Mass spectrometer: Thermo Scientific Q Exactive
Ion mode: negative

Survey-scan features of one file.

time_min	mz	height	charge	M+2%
3.70	141.071	1.5e5	-	-
3.71	311.975	3.0e4	-	-
3.72	163.076	3.5e4	-	-
3.73	204.971	3.5e4	-	-
3.74	123.964	1.1e5	-	-
3.80	165.034	8.3e4	-	-
3.80	182.922	3.5e4	-	-
3.80	151.061	3.1e4	-	-
3.81	564.997	4.0e4	-	-
3.82	140.964	1.4e5	-	-
3.82	83.001	3.7e4	-	-
3.82	286.978	3.2e4	-	-
3.83	150.023	1.6e5	-	-
3.83	241.217	5.7e4	-	-
3.83	102.056	4.5e4	-	-
3.83	187.003	3.4e4	-	-
3.84	418.001	1.1e5	-	-
3.84	341.979	3.7e4	-	-
3.84	401.946	3.0e4	-	-
3.84	142.998	2.9e4	-	-
3.85	106.981	1.4e5	-	-
3.85	543.015	5.9e4	-	-
3.85	348.087	4.7e4	-	-
3.85	419.957	4.2e4	-	-
3.85	646.047	3.8e4	-	-
3.85	396.019	3.2e4	-	-
3.86	103.004	1.4e5	-	-
3.87	176.093	2.6e5	1	-
3.87	125.004	1.5e5	-	-
3.87	81.953	8.0e4	-	-
3.87	521.033	6.3e4	-	-
3.87	499.051	6.1e4	-	-
3.87	353.007	4.5e4	-	-
3.88	130.136	6.8e4	-	-
3.88	137.987	4.1e4	-	-
3.89	120.035	9.1e4	-	-
3.89	187.072	4.4e4	-	-
3.90	164.035	2.2e5	-	-
3.90	111.947	3.1e4	-	-
3.91	120.980	5.6e4	-	-
3.92	208.025	3.8e4	-	-
3.92	80.965	3.2e4	-	-
3.93	167.010	3.0e5	-	-
3.93	122.025	8.2e4	-	-
3.93	119.050	6.0e4	-	-
3.94	140.964	1.9e5	-	-
3.94	141.071	1.7e5	-	-
3.94	130.040	7.6e4	-	-
3.94	163.040	6.6e4	-	-
3.94	83.001	4.5e4	-	-
3.94	120.988	3.3e4	-	-
3.97	114.936	1.2e5	-	-
3.97	327.063	4.9e4	-	-
3.98	180.144	3.0e4	-	-
4.00	121.031	2.8e5	-	-
4.00	310.997	5.5e4	-	-
4.01	238.011	2.9e4	-	-
4.02	114.936	1.5e5	-	-
4.06	211.000	1.2e5	-	-
4.06	83.050	3.1e4	-	-
4.08	183.005	2.8e5	-	-
4.13	124.052	1.7e5	-	-
4.13	130.136	3.3e4	-	-
4.13	201.983	2.8e4	-	-
4.16	140.963	2.5e5	-	-
4.17	262.070	7.4e4	-	-
4.17	164.000	4.0e4	-	-
4.18	168.013	6.3e4	-	-
4.19	116.032	8.3e4	-	-
4.19	163.015	3.7e4	-	-
4.20	141.070	2.5e5	-	-
4.21	182.922	1.0e5	-	-
4.21	159.939	9.8e4	-	-
4.24	210.016	6.8e4	-	-
4.25	140.963	2.6e5	-	-
4.26	269.964	3.2e4	-	-
4.26	203.930	3.2e4	-	-
4.26	224.031	3.2e4	-	-
4.27	141.070	2.2e5	-	-
4.27	148.906	1.3e5	-	-
4.29	124.052	1.9e5	-	-
4.29	116.112	1.5e5	-	-
4.30	139.023	2.8e4	-	-
4.31	141.071	2.3e5	-	-
4.31	166.014	2.1e5	-	-
4.31	226.013	3.1e4	-	-
4.31	215.838	2.8e4	-	-
4.32	222.016	2.1e5	-	-
4.32	148.906	1.7e5	-	-
4.32	182.922	9.5e4	-	-
4.32	213.015	6.5e4	-	-
4.33	253.031	8.8e4	-	-
4.33	123.989	2.9e4	-	-
4.34	141.070	2.7e5	-	-
4.34	164.042	1.0e5	-	-
4.34	95.025	9.2e4	-	-
4.35	222.096	4.8e4	-	-
4.36	123.057	1.3e5	-	-
4.36	152.035	4.5e4	-	-
4.36	176.984	4.3e4	-	-
4.36	154.051	3.4e4	-	-
4.36	380.156	2.8e4	-	-
4.36	235.974	2.8e4	-	-
4.37	203.092	1.1e5	-	-
4.37	243.124	9.8e4	-	-
4.37	82.041	8.6e4	-	-
4.37	108.046	5.4e4	-	-
4.37	83.050	3.6e4	-	-
4.37	193.025	3.5e4	-	-
4.37	225.052	3.4e4	-	-
4.37	346.260	3.0e4	-	-
4.38	165.038	2.2e5	-	-
4.38	215.092	2.1e5	-	-
4.38	241.108	1.2e5	-	-
4.38	161.082	1.1e5	-	-
4.38	459.327	1.0e5	-	-
4.38	335.171	7.6e4	-	-
4.38	120.980	7.0e4	-	-
4.38	164.984	6.3e4	-	-
4.38	275.114	6.0e4	-	-
4.38	153.092	5.3e4	-	-
4.38	329.161	4.0e4	-	-
4.38	433.244	3.9e4	-	-
4.38	101.981	3.4e4	-	-
4.38	121.066	3.2e4	-	-
4.38	84.009	3.2e4	-	-
4.38	393.213	3.2e4	-	-
4.38	178.089	3.1e4	-	-
4.38	118.078	3.0e4	-	-
4.38	285.134	3.0e4	-	-
4.38	359.208	2.9e4	-	-
4.39	124.984	2.8e5	-	-
4.39	138.020	2.7e5	-	-
4.39	177.077	2.1e5	-	-
4.39	159.887	1.7e5	-	-
4.39	99.045	1.4e5	-	-
4.39	215.051	1.4e5	-	-
4.39	317.161	1.2e5	-	-
4.39	233.103	1.1e5	-	-
4.39	291.145	1.0e5	-	-
4.39	165.030	1.0e5	-	-
4.39	187.003	9.5e4	-	-
4.39	275.150	7.8e4	-	-
4.39	331.176	7.6e4	-	-
4.39	301.166	7.2e4	-	-
4.39	219.087	7.1e4	-	-
4.39	103.025	6.5e4	-	-
4.39	139.015	6.5e4	-	-
4.39	95.050	6.0e4	-	-
4.39	379.197	5.9e4	-	-
4.39	261.134	5.5e4	-	-
4.39	196.011	5.5e4	-	-
4.39	405.213	5.2e4	-	-
4.39	319.140	5.1e4	-	-
4.39	245.139	4.5e4	-	-
4.39	419.229	4.4e4	-	-
4.39	185.093	3.9e4	-	-
4.39	125.036	3.7e4	-	-
4.39	137.072	3.6e4	-	-
4.39	333.192	3.5e4	-	-
4.39	219.124	3.5e4	-	-
4.39	283.155	3.4e4	-	-
4.39	289.166	3.4e4	-	-
4.39	225.113	3.4e4	-	-
4.39	224.166	3.4e4	-	-
4.39	280.957	3.1e4	-	-
4.39	118.968	2.9e4	-	-
4.39	415.234	2.8e4	-	-
4.40	259.119	2.9e5	1	-
4.40	127.040	1.5e5	-	-
4.40	180.030	1.1e5	-	-
4.40	150.921	8.9e4	-	-
4.40	281.108	8.5e4	-	-
4.40	289.129	8.2e4	-	-
4.40	87.020	6.6e4	-	-
4.40	83.001	6.6e4	-	-
4.40	299.150	6.2e4	-	-
4.40	375.202	6.1e4	-	-
4.40	201.049	5.2e4	-	-
4.40	195.077	4.6e4	-	-
4.40	119.934	4.4e4	-	-
4.40	437.239	3.8e4	-	-
4.40	359.171	3.8e4	-	-
4.40	235.119	3.5e4	-	-
4.40	345.155	3.4e4	-	-
4.40	200.023	3.4e4	-	-
4.40	186.077	3.3e4	-	-
4.40	153.982	3.3e4	-	-
4.40	321.192	3.3e4	-	-
4.40	254.107	3.2e4	-	-
4.40	477.270	3.1e4	-	-
4.40	110.976	3.0e4	-	-
4.40	363.166	2.9e4	-	-
4.41	155.071	3.2e5	1	-
4.41	97.066	2.2e5	-	-
4.41	137.991	8.6e4	-	-
4.41	361.187	6.9e4	-	-
4.41	180.033	6.4e4	-	-
4.41	146.025	6.3e4	-	-
4.41	139.077	5.3e4	-	-
4.41	85.004	4.5e4	-	-
4.41	109.030	4.4e4	-	-
4.41	155.108	4.1e4	-	-
4.41	121.072	4.1e4	-	-
4.41	127.015	4.1e4	-	-
4.41	460.330	4.0e4	-	-
4.41	183.037	3.9e4	-	-
4.41	140.987	3.9e4	-	-
4.41	387.203	3.6e4	-	-
4.41	140.036	3.6e4	-	-
4.41	94.965	3.4e4	-	-
4.41	158.072	3.3e4	-	-
4.41	200.093	3.3e4	-	-
4.41	108.022	3.3e4	-	-
4.41	163.882	3.2e4	-	-
4.41	239.129	2.9e4	-	-
4.41	417.213	2.8e4	-	-
4.42	114.056	2.9e5	-	-
4.42	113.061	2.8e5	-	-
4.42	143.991	2.6e5	-	-
4.42	277.129	1.8e5	-	-
4.42	190.036	1.6e5	-	-
4.42	265.075	1.6e5	-	-
4.42	231.087	1.4e5	-	-
4.42	305.161	1.2e5	-	-
4.42	217.108	1.2e5	-	-
4.42	245.103	1.0e5	-	-
4.42	333.156	9.0e4	-	-
4.42	163.024	8.4e4	-	-
4.42	347.171	7.9e4	-	-
4.42	161.885	7.0e4	-	-
4.42	83.049	6.4e4	-	-
4.42	191.020	6.2e4	-	-
4.42	110.025	5.4e4	-	-
4.42	321.155	5.2e4	-	-
4.42	137.061	5.1e4	-	-
4.42	391.198	5.1e4	-	-
4.42	357.192	5.1e4	-	-
4.42	156.067	4.9e4	-	-
4.42	271.119	4.8e4	-	-
4.42	307.140	4.7e4	-	-
4.42	257.103	4.6e4	-	-
4.42	303.181	4.5e4	-	-
4.42	199.009	4.5e4	-	-
4.42	319.176	4.4e4	-	-
4.42	352.213	4.1e4	-	-
4.42	389.218	4.0e4	-	-
4.42	205.004	3.9e4	-	-
4.42	191.108	3.8e4	-	-
4.42	403.234	3.8e4	-	-
4.42	127.007	3.6e4	-	-
4.42	153.056	3.5e4	-	-
4.42	449.239	3.5e4	-	-
4.42	197.082	3.3e4	-	-
4.42	351.166	3.2e4	-	-
4.42	111.947	3.1e4	-	-
4.42	151.076	3.1e4	-	-
4.42	231.124	2.9e4	-	-
4.43	121.972	1.6e5	-	-
4.43	135.045	1.4e5	-	-
4.43	124.991	1.3e5	-	-
4.43	102.020	1.0e5	-	-
4.43	184.098	8.1e4	-	-
4.43	105.955	7.8e4	-	-
4.43	236.096	5.0e4	-	-
4.43	345.192	4.7e4	-	-
4.43	169.051	3.8e4	-	-
4.43	195.103	3.8e4	-	-
4.43	230.103	3.8e4	-	-
4.43	259.155	3.5e4	-	-
4.43	165.067	3.4e4	-	-
4.43	146.054	3.4e4	-	-
4.43	153.067	2.9e4	-	-
4.43	343.176	2.9e4	-	-
4.44	198.075	2.7e5	-	-
4.44	114.936	1.9e5	-	-
4.44	117.069	9.8e4	-	-
4.44	133.992	6.1e4	-	-
4.44	373.187	4.8e4	-	-
4.44	98.949	4.7e4	-	-
4.44	196.025	4.7e4	-	-
4.44	212.031	4.0e4	-	-
4.44	152.919	3.9e4	-	-
4.44	301.129	3.7e4	-	-
4.44	263.150	3.5e4	-	-
4.44	221.155	3.3e4	-	-
4.44	331.140	3.3e4	-	-
4.44	401.218	3.2e4	-	-
4.44	161.884	3.2e4	-	-
4.44	327.181	2.8e4	-	-
4.45	135.971	2.3e5	-	-
4.45	185.082	2.0e5	-	-
4.45	363.203	9.6e4	-	-
4.45	198.954	8.1e4	-	-
4.45	303.145	6.5e4	-	-
4.45	315.145	5.2e4	-	-
4.45	421.244	4.9e4	-	-
4.45	130.059	4.7e4	-	-
4.45	349.187	4.5e4	-	-
4.45	180.041	3.8e4	-	-
4.45	212.060	3.8e4	-	-
4.45	125.014	3.7e4	-	-
4.45	269.139	3.3e4	-	-
4.45	273.000	3.3e4	-	-
4.45	253.217	2.9e4	-	-
4.45	120.976	2.8e4	-	-
4.46	109.041	1.3e5	-	-
4.46	273.134	1.2e5	-	-
4.46	83.001	5.2e4	-	-
4.46	426.198	4.7e4	-	-
4.46	170.082	4.2e4	-	-
4.46	168.030	3.9e4	-	-
4.46	83.050	3.7e4	-	-
4.46	153.031	3.7e4	-	-
4.46	287.150	3.5e4	-	-
4.46	204.970	3.3e4	-	-
4.46	118.968	3.3e4	-	-
4.46	438.198	2.9e4	-	-
4.46	442.193	2.9e4	-	-
4.47	281.099	4.1e4	-	-
4.48	141.071	3.0e5	-	-
4.48	148.906	1.8e5	-	-
4.48	368.156	4.2e4	-	-
4.49	482.224	3.1e4	-	-
4.50	119.935	3.1e4	-	-
4.51	148.906	1.8e5	-	-
4.51	246.003	3.9e4	-	-
4.52	207.990	3.1e4	-	-
4.53	140.964	3.1e5	-	-
4.56	182.921	1.4e5	-	-
4.57	114.936	1.5e5	-	-
4.60	141.071	3.2e5	-	-
4.61	182.921	1.6e5	-	-
4.61	148.906	1.5e5	-	-
4.61	203.930	4.6e4	-	-
4.61	123.989	3.6e4	-	-
4.61	525.665	2.9e4	-	-
4.62	269.964	3.2e4	-	-
4.63	328.006	3.1e4	-	-
4.64	114.936	1.3e5	-	-
4.64	353.007	3.6e4	-	-
4.64	418.001	3.3e4	-	-
4.65	179.919	5.8e4	-	-
4.66	140.963	3.3e5	-	-
4.66	123.963	1.7e5	-	-
4.66	120.987	3.8e4	-	-
4.66	310.997	3.6e4	-	-
4.66	279.233	3.1e4	-	-
4.67	74.024	5.7e4	-	-
4.67	311.975	4.3e4	-	-
4.68	114.936	1.6e5	-	-
4.69	141.071	2.9e5	-	-
4.69	124.052	1.4e5	-	-
4.69	148.906	1.3e5	-	-
4.69	116.112	1.2e5	-	-
4.69	204.970	3.5e4	-	-
4.70	105.961	5.8e4	-	-
4.70	172.106	2.9e4	-	-
4.71	168.013	3.6e4	-	-
4.72	222.135	1.5e5	-	-
4.72	288.014	7.2e4	-	-
4.72	116.036	5.1e4	-	-
4.73	83.050	3.4e4	-	-
4.73	241.156	3.0e4	-	-
4.75	128.045	2.9e4	-	-
4.76	141.070	3.1e5	-	-
4.76	121.072	3.7e4	-	-
4.78	148.906	1.3e5	-	-
4.79	310.091	4.8e4	-	-
4.81	123.964	4.5e4	-	-
4.83	141.071	3.0e5	-	-
4.83	182.921	2.0e5	-	-
4.83	148.906	1.3e5	-	-
4.84	146.046	6.0e4	-	-
4.84	204.971	5.3e4	-	-
4.87	116.032	3.9e4	-	-
4.87	83.050	3.3e4	-	-
4.89	148.906	1.2e5	-	-
4.92	185.157	4.6e4	-	-
4.92	248.197	3.6e4	-	-
4.97	204.971	5.1e4	-	-
4.99	140.964	2.9e5	-	-
4.99	201.983	2.8e4	-	-
5.01	152.047	3.7e4	-	-
5.02	274.068	4.6e4	-	-
5.02	255.197	3.6e4	-	-
5.03	261.067	5.3e4	-	-
5.04	185.158	5.8e4	-	-
5.05	148.906	1.2e5	-	-
5.06	181.917	3.4e4	-	-
5.07	246.056	5.6e4	-	-
5.09	213.015	6.8e4	-	-
5.10	299.069	3.3e4	-	-
5.11	213.150	7.1e4	-	-
5.11	212.068	4.3e4	-	-
5.11	161.936	3.2e4	-	-
5.11	145.030	2.8e4	-	-
5.12	171.958	2.7e5	-	-
5.12	182.921	2.2e5	-	-
5.12	184.919	9.0e4	-	-
